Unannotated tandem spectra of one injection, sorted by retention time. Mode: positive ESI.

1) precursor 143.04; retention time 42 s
101.9502   4
102.0133   16
107.0860   3
113.9638   14
114.9656   26
116.9663   14
117.9662   12
118.9628   3
119.9511   2
119.9615   3
120.0237   100
125.0960   10
132.9754   8
140.9821   4

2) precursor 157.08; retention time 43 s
111.0807   6
111.9683   4
115.9644   8
116.9666   4
121.1012   7
126.9553   31
133.9499   8
139.0752   7
139.1117   15
151.9603   4
157.0837   100

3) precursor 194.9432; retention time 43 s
107.0856   1
109.9587   3
121.1012   2
136.0478   3
153.9490   2
170.9731   2
171.9760   2
176.9332   12
177.1636   6
194.9433   100

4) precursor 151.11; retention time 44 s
100.0247   24
105.0702   13
107.0857   80
109.0652   20
109.1013   23
110.0089   27
116.9662   9
117.9663   20
123.1171   5
128.0193   100
133.1010   11
140.9820   6
146.0295   10
151.1116   30

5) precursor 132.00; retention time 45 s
104.0092   5
108.9586   2
113.9638   90
119.9705   2
122.0193   100

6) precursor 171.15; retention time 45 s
107.0856   5
111.0442   3
111.0803   1
116.9665   3
118.9545   2
124.1122   2
125.0962   3
130.0170   2
135.1168   2
141.9703   13
142.9795   3
143.0867   2
153.0909   3
171.1490   100

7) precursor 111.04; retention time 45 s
100.0239   100

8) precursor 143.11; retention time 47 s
101.9503   7
102.0133   12
107.0856   6
113.9640   14
114.9656   30
116.9664   15
117.9663   18
118.9629   8
120.0237   100
125.0961   9
132.9761   4
140.9823   4
143.1067   11

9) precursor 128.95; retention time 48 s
101.0595   4
105.9554   8
111.0805   25
118.9628   3
128.9507   100

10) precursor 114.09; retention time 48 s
108.9586   5
114.0915   100

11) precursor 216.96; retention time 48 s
101.0601   3
103.9245   2
111.0440   19
114.0787   3
129.0697   4
155.0704   39
173.0808   36
175.9366   6
193.9472   100
206.9361   14
211.9579   5
216.9629   21

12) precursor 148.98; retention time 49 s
103.0543   4
105.0337   100
107.9505   21
111.0438   8
115.9700   36
121.0285   86
121.0393   12
121.1015   6
125.9612   14
130.9664   46
131.0493   19
138.9860   15
143.9641   4
148.9768   60

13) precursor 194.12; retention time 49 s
107.0495   2
116.9663   5
118.9547   5
135.0439   37
141.9701   37
142.9779   16
147.9567   6
152.9623   2
156.9573   6
170.9137   2
170.9729   55
188.9239   3
194.1173   100

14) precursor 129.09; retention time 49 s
101.0602   15
105.9553   14
111.0806   100
114.9722   11
129.0913   66

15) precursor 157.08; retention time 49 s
105.9552   5
107.8793   3
111.0808   6
111.1168   3
115.9644   4
116.9665   3
121.1013   5
126.9555   30
133.9500   14
139.0754   6
139.1116   15
144.9647   4
151.9597   3
157.0834   100

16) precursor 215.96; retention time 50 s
103.0770   2
135.9924   3
162.1348   3
174.9370   12
192.9479   100
210.9589   4
215.9634   23

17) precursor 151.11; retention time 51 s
100.0245   18
105.0701   20
107.0857   88
109.0650   17
109.1014   21
110.0088   24
116.9662   9
117.9663   24
123.0803   12
128.0192   100
133.1010   18
143.9646   16
146.0293   10
151.1119   28

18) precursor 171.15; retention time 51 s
107.0861   2
111.0443   3
111.0798   2
116.9662   2
125.0961   2
127.0878   2
141.9700   10
142.9794   8
147.9563   2
153.0905   1
153.1270   3
171.1489   100

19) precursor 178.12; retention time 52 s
119.0492   25
132.9834   2
136.9310   3
150.0257   2
154.9413   9
161.0957   2
172.9529   19
178.1222   100

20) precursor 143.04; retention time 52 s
101.9501   3
102.0135   14
107.0857   6
113.9638   7
114.9668   21
116.9664   8
117.9663   12
118.9626   11
120.0236   100
125.0959   7
132.9753   6
140.9822   3

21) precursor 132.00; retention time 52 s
104.0091   3
113.9639   75
122.0193   100
132.0035   4

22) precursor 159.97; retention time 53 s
113.9639   100
131.9742   22
141.9585   12
159.9689   7

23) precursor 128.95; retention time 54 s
101.0600   5
105.9557   3
111.0093   3
111.0805   31
111.1170   3
114.9713   4
128.9507   100

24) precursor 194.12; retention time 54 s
107.0490   2
116.9661   3
118.9538   3
135.0439   39
141.9702   42
142.9776   18
147.9561   3
152.9627   4
156.9570   6
170.9140   2
170.9729   70
188.9237   3
194.1172   100

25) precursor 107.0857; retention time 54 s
105.0447   5
105.0703   41
107.0857   100

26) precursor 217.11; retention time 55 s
109.1016   2
111.0443   16
129.0698   11
142.9809   2
155.0703   28
173.0807   40
175.9365   6
192.9463   2
193.9473   100
206.9358   16
211.9575   3

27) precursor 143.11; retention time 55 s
101.9504   8
102.0134   14
107.0858   7
113.9638   17
114.9651   22
116.9663   10
117.9664   13
118.9633   9
120.0237   100
125.0595   3
125.0960   11
132.9753   4
140.9821   4
143.1067   13

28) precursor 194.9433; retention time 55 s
107.0423   1
109.1009   1
109.9587   5
116.9665   1
135.8479   1
136.0473   3
163.0757   2
171.9759   2
176.9326   12
177.1640   2
194.9432   100

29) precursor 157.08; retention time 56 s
111.0801   5
111.1167   5
115.9640   6
116.9663   5
121.1012   4
126.9556   17
129.0700   3
133.9498   7
139.1117   7
144.9656   7
157.0834   100

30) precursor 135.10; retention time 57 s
107.0493   28
107.0859   100
109.0651   5
116.9661   17

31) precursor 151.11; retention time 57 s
100.0248   11
105.0700   18
107.0857   100
109.0652   21
109.1014   32
110.0088   26
116.9660   10
117.9662   16
123.0806   10
128.0192   69
133.1010   18
140.9824   14
143.9645   16
151.1116   42

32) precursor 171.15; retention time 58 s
107.0859   2
111.0444   3
116.9662   3
125.0961   2
135.1164   3
137.0005   2
141.9703   9
142.9806   4
147.9566   3
153.0914   3
153.1279   3
156.9570   2
171.1490   100

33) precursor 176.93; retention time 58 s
101.1304   4
121.0283   4
121.1016   9
128.9508   64
135.9454   39
139.9820   6
146.9611   22
149.0232   100
149.0601   7
153.9553   7
153.9975   32
158.9606   10
159.0803   20
176.9327   27

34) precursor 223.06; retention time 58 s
149.0231   100
194.9091   16
199.9951   25

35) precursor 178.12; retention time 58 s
119.0492   30
136.9306   4
150.0256   3
154.9415   10
172.9516   14
178.1222   100

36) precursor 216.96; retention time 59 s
111.0445   15
129.0697   3
155.0696   27
173.0806   30
175.9368   11
192.9470   2
193.9471   100
199.0974   3
206.9356   11
209.0576   2
211.9566   3
216.9625   20

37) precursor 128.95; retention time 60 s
105.9557   4
111.0807   24
118.9629   4
123.9658   4
128.9507   100

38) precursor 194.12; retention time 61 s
101.9521   2
107.0494   3
116.9661   2
118.9549   3
135.0439   34
141.9700   32
142.9781   18
147.9572   2
152.9629   2
156.9574   6
170.9729   65
188.9242   5
194.1173   100

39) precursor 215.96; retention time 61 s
106.1346   2
112.9152   2
174.9377   11
192.9481   100
210.9581   3
215.9634   18

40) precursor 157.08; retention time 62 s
111.0804   12
111.1177   4
116.9661   6
121.1011   6
126.9555   15
133.9498   5
139.0754   6
139.1117   16
144.9661   4
149.1935   3
151.9601   3
157.0833   100

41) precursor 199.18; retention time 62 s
100.0762   40
106.9923   13
111.0802   5
111.1168   54
125.0025   12
140.0478   7
142.9815   23
153.0903   6
158.0032   12
160.9919   7
189.8444   6
189.8647   6
193.9472   100
199.1814   55

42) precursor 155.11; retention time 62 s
109.0651   4
109.1015   24
113.9638   100
116.9658   3
119.9505   2
130.9817   2
131.9513   9
131.9739   26
131.9825   4
137.0960   5
137.1324   4
140.9510   3
149.9618   5
155.1061   4

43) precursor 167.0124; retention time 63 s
102.9705   35
105.0340   26
107.0857   43
115.9703   86
117.9661   16
118.9625   12
121.1014   15
125.9863   37
138.9860   65
140.9820   13
143.9658   46
143.9753   100
149.0231   75
149.0962   13

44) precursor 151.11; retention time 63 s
100.0247   11
105.0702   14
107.0857   100
109.0650   22
109.1015   31
110.0089   13
117.9662   27
123.0809   7
123.1169   6
128.0193   55
133.1013   18
140.9820   7
143.9645   20
151.1119   36

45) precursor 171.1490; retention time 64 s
106.0984   1
107.0857   3
111.0449   1
111.0803   3
118.9542   2
120.8891   1
125.0958   2
141.9700   11
142.9800   3
153.0907   2
171.1490   100

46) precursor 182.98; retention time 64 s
105.0338   6
113.9638   100
116.9662   2
131.9742   20
139.9819   3
140.9817   3
141.9585   27
141.9771   12
148.9767   2
155.9745   2
159.9689   18
177.9562   3

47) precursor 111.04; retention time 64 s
111.0444   50
111.0807   100

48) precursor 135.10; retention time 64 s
105.0700   8
107.0492   31
107.0857   100
116.9663   5
121.1428   4

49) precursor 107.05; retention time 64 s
105.0451   14
105.0702   100
107.0496   79

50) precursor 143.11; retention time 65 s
101.9506   6
102.0132   12
107.0859   3
113.9639   10
114.9653   20
116.9663   10
117.9661   13
118.9631   8
120.0236   100
125.0958   7
131.9743   2
132.9769   4
140.9824   2
143.1067   10

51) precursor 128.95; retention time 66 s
101.0600   5
111.0806   30
111.1168   4
112.1122   4
128.9508   100

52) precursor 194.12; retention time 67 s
107.0493   3
116.9659   3
118.9541   3
135.0440   32
141.9701   34
142.9780   14
147.9572   3
152.9631   5
156.9569   6
170.9728   57
176.1741   1
194.1173   100

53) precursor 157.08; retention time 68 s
111.0807   13
111.1169   6
115.9643   5
121.1014   8
126.9554   18
133.9496   14
139.0745   4
139.1116   17
144.9652   4
157.0836   100

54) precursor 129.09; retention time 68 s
101.0602   16
111.0803   100
111.9686   19
118.9633   13
129.0907   68

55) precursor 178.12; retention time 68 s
113.9639   2
119.0494   33
136.9308   3
150.0265   4
154.9414   9
172.9521   18
178.1223   100

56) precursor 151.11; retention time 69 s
100.0246   7
105.0701   19
107.0857   100
109.0651   19
109.1014   33
110.0088   14
116.9663   11
117.9664   23
123.0803   12
128.0191   47
133.1010   15
140.9830   7
143.9643   19
151.1116   38

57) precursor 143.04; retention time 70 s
101.9505   4
102.0134   13
107.0857   3
113.9637   9
114.9647   27
116.9664   14
117.9661   13
118.9632   9
119.9513   2
120.0237   100
125.0963   12
132.9756   3
140.9817   2

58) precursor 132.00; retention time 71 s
104.0091   3
113.9639   73
122.0193   100

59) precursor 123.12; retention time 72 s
100.0248   5
102.0158   4
105.0336   17
116.9663   35
117.9662   100
123.1168   67

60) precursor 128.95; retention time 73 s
101.0602   7
111.0805   27
128.9507   100

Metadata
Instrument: qExactive
Study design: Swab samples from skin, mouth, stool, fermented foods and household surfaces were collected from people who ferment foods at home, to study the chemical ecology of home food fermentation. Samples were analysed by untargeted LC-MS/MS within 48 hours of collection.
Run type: blank
Method: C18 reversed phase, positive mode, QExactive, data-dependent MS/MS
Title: Fermentation Festival Samples GNPS
